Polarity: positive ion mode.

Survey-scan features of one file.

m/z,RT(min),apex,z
149.931,4.36,6.5e1,-
114.957,4.36,5.4e1,-
125.964,4.39,5.6e1,-
182.962,4.40,5.8e1,-
141.957,4.41,1.1e2,-
547.139,4.41,8.3e1,-
206.078,4.41,1.8e2,-
233.088,4.41,1.4e2,-
333.082,4.41,8.2e1,-
149.930,4.41,6.9e1,-
178.086,4.41,4.9e1,-
382.838,4.41,4.8e1,-
201.062,4.41,4.4e1,-
139.986,4.43,6.5e1,-
182.958,4.43,4.9e1,-
411.133,4.47,6.7e1,-
534.989,4.47,4.5e1,-
160.075,4.47,6.1e1,-
142.989,4.47,4.3e1,-
741.215,4.48,8.4e1,-
225.145,4.49,1.9e2,1
489.121,4.49,9.7e1,-
165.124,4.49,6.4e1,-
147.114,4.49,4.5e1,-
222.059,4.49,4.3e1,-
189.125,4.50,1.3e2,-
147.931,4.52,7.5e1,-
921.126,4.54,1.9e2,1
959.257,4.54,1.9e2,1
918.111,4.54,1.6e2,-
342.206,4.54,1.6e2,-
924.141,4.54,1.0e2,1
707.042,4.54,1.0e2,-
356.222,4.54,5.9e1,-
1214.724,4.54,5.7e1,-
1064.180,4.55,1.9e2,1
433.606,4.55,1.7e2,-
1179.301,4.55,1.7e2,1
694.116,4.55,1.6e2,1
1210.233,4.55,1.4e2,-
617.122,4.55,1.2e2,1
579.867,4.55,1.1e2,-
1157.318,4.55,1.1e2,-
163.128,4.55,1.0e2,-
1206.235,4.55,8.1e1,1
705.034,4.55,7.4e1,-
715.114,4.55,7.2e1,-
534.046,4.55,7.2e1,-
646.090,4.55,6.9e1,1
548.060,4.55,6.6e1,-
1283.203,4.55,6.3e1,1
1502.821,4.55,6.2e1,2
1218.259,4.55,4.7e1,-
1501.308,4.55,4.2e1,-
694.124,4.56,1.6e2,-
632.072,4.56,1.4e2,-
363.133,4.56,1.4e2,-
635.086,4.56,9.2e1,-
706.045,4.56,7.4e1,-
580.534,4.56,5.7e1,-
585.174,4.56,4.6e1,-
709.050,4.56,4.4e1,-
692.102,4.56,4.3e1,-
719.124,4.57,1.2e2,-
595.165,4.57,4.7e1,-
323.121,4.59,4.3e1,-
520.187,4.60,9.1e1,1
387.198,4.60,4.9e1,-
311.121,4.60,4.8e1,-
154.966,4.62,7.8e1,-
114.958,4.65,5.6e1,-
182.958,4.65,4.8e1,-
413.029,4.66,5.4e1,-
322.981,4.67,4.2e1,-
141.956,4.68,1.0e2,-
310.085,4.68,5.0e1,-
114.961,4.68,4.7e1,-
140.950,4.69,1.0e2,-
130.063,4.69,8.3e1,-
140.993,4.69,7.9e1,-
125.962,4.69,5.9e1,-
182.960,4.70,5.9e1,-
305.969,4.72,6.9e1,-
397.157,4.72,5.2e1,-
348.985,4.73,1.8e2,1
138.977,4.74,1.1e2,-
207.136,4.74,8.5e1,-
409.173,4.74,1.7e2,1
563.061,4.74,1.6e2,-
369.182,4.74,1.2e2,1
325.101,4.74,1.1e2,-
373.120,4.74,9.5e1,1
177.051,4.74,9.1e1,1
565.055,4.74,7.3e1,-
189.124,4.74,6.9e1,-
336.075,4.74,4.5e1,-
178.990,4.79,4.3e1,-
112.014,4.79,8.5e1,-
541.171,4.80,1.4e2,1
905.131,4.81,1.8e2,-
431.110,4.82,1.8e2,-
465.046,4.82,1.4e2,-
392.035,4.82,1.2e2,-
439.027,4.82,1.1e2,-
471.125,4.82,9.9e1,-
489.131,4.82,8.9e1,-
447.080,4.82,8.4e1,-
602.059,4.82,5.6e1,-
1243.201,4.82,5.2e1,-
335.055,4.82,5.0e1,-
621.063,4.83,1.7e2,-
663.112,4.83,1.5e2,1
364.063,4.83,1.4e2,-
357.070,4.83,1.4e2,-
1145.198,4.83,1.3e2,-
776.075,4.83,1.3e2,1
733.086,4.83,1.2e2,-
601.047,4.83,1.1e2,-
1059.143,4.83,1.1e2,-
327.064,4.83,8.6e1,-
605.052,4.83,8.3e1,-
1062.118,4.83,8.1e1,1
700.122,4.83,8.1e1,-
623.059,4.83,7.5e1,-
861.004,4.83,6.9e1,-
759.140,4.83,6.7e1,-
347.091,4.83,6.5e1,-
1088.156,4.83,6.2e1,1
415.966,4.83,5.6e1,-
416.993,4.83,4.2e1,-
208.685,4.84,1.8e2,-
527.092,4.84,1.8e2,-
1074.146,4.84,1.8e2,-
698.181,4.84,1.7e2,-
633.098,4.84,1.6e2,1
517.125,4.84,1.5e2,-
742.072,4.84,1.5e2,-
789.110,4.84,1.4e2,-
208.285,4.84,1.3e2,-
663.105,4.84,1.2e2,-
513.086,4.84,1.1e2,-
545.120,4.84,1.1e2,-
371.032,4.84,1.1e2,-
1473.144,4.84,1.0e2,1
665.121,4.84,9.6e1,-
809.034,4.84,9.4e1,-
1021.231,4.84,8.9e1,-
687.153,4.84,8.9e1,-
1083.147,4.84,8.6e1,-
147.042,4.84,8.0e1,-
769.069,4.84,8.0e1,-
987.189,4.84,7.8e1,-
1045.187,4.84,7.1e1,-
798.112,4.84,6.8e1,-
717.117,4.84,6.4e1,-
744.073,4.84,6.2e1,-
1205.046,4.84,5.9e1,-
720.101,4.84,5.6e1,-
1477.143,4.84,5.4e1,-
1135.083,4.84,5.0e1,-
1049.679,4.84,4.2e1,2
702.128,4.84,4.2e1,-
356.060,4.85,1.6e2,-
1061.128,4.85,1.3e2,-
705.120,4.85,1.2e2,-
1201.063,4.85,1.1e2,-
619.065,4.85,9.5e1,-
305.027,4.85,6.2e1,-
347.087,4.85,6.1e1,-
861.988,4.85,5.3e1,-
369.090,4.85,5.2e1,-
422.995,4.85,4.2e1,-
1472.155,4.85,4.2e1,-
655.204,4.85,1.9e2,-
477.026,4.86,7.6e1,-
767.082,4.86,6.8e1,-
415.010,4.86,6.3e1,-
469.171,4.86,5.2e1,-
437.015,4.86,4.6e1,-
442.018,4.86,4.3e1,-
365.165,4.87,1.9e2,-
763.144,4.87,1.7e2,1
761.144,4.87,7.8e1,-
229.971,4.87,4.3e1,-
233.967,4.89,1.5e2,-
975.154,4.90,6.9e1,-
141.953,4.90,5.4e1,-
977.164,4.90,5.0e1,-
323.060,4.90,1.1e2,-
866.957,4.90,1.0e2,-
372.118,4.90,6.7e1,-
439.023,4.90,6.7e1,-
728.070,4.90,6.1e1,-
790.998,4.90,6.0e1,1
811.020,4.90,5.6e1,-
223.061,4.90,4.8e1,-
326.056,4.90,4.5e1,-
860.982,4.91,1.8e2,-
769.066,4.91,1.7e2,-
721.045,4.91,1.7e2,1
